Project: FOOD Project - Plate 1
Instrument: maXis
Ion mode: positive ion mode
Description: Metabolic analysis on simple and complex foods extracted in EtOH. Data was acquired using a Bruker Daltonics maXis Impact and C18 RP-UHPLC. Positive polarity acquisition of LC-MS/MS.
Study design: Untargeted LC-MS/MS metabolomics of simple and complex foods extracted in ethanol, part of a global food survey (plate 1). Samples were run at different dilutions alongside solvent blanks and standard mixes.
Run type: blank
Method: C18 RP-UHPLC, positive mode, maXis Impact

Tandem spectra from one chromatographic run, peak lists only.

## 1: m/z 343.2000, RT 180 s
strong (>30%): 145.0506 202.1080
medium (5-30%): 84.0825 99.0453 102.0939 123.1176 162.0759 203.1123 228.1272
weak (<5%): 81.0721 101.0241 143.0947 146.0538 243.1476 324.2234

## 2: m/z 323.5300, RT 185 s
strong (>30%): 145.0502 202.1080
medium (5-30%): 81.0732 101.0268 102.0924 123.1181 203.1090 228.1216 243.1465
weak (<5%): 95.0872 99.0458 124.1190 128.1076 143.0935 162.0748 284.1827

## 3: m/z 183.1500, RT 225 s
strong (>30%): 72.0827
medium (5-30%): 97.9705 113.9646 116.9730 131.9741
weak (<5%): 73.0836 115.9810 118.9437 124.8932 136.9541 160.9164

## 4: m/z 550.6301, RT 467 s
strong (>30%): 550.6300
weak (<5%): 550.4984

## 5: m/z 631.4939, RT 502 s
strong (>30%): 631.4911
medium (5-30%): 327.2545 437.3597 493.4262
weak (<5%): 349.2397

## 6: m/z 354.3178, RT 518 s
strong (>30%): 184.0742 264.2702
medium (5-30%): 86.0983 98.9830 125.0010 236.2345 265.2710 303.1834

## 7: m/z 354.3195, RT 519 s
strong (>30%): 184.0726 264.2695
medium (5-30%): 86.0990 124.9996 185.0765 265.2724

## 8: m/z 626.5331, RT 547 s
strong (>30%): 355.0703 623.0317
medium (5-30%): 223.0655 225.0427 285.0098 299.0633 327.2506 356.0706 359.0288 371.1023 541.0094 624.0347
weak (<5%): 297.0818 300.0612 328.2601 357.0688 409.3344 429.0876 478.9919 542.0134 559.0187 625.0317

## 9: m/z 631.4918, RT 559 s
strong (>30%): 631.4903
medium (5-30%): 327.2541 328.2570 349.2351 409.3268 495.4391 521.4583 543.4366
weak (<5%): 95.0874 109.1027 183.1767 239.2358 265.2535 355.2823 383.3091 411.3493 431.3195 437.3707 522.4479 544.4488

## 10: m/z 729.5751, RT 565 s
strong (>30%): 184.0741 729.5646
medium (5-30%): 411.3505 589.5203 590.5245 600.5000 668.4995
weak (<5%): 95.0841 149.1330 164.0077 185.0728 263.2382 319.2260 320.2263 409.3361 412.3596 575.5001 589.4703 591.5269 605.4717 667.4905 727.5816

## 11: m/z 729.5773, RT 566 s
strong (>30%): 184.0736
medium (5-30%): 411.3445 544.5161 589.5178 590.5263 668.5031
weak (<5%): 109.1011 121.1000 135.1184 164.0058 184.0363 185.0770 263.2342 337.2752 445.2855 545.5114 575.4897 591.5311 600.5035 601.5071 605.4712 727.5695

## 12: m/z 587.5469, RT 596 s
strong (>30%): 587.5479
weak (<5%): 558.0135
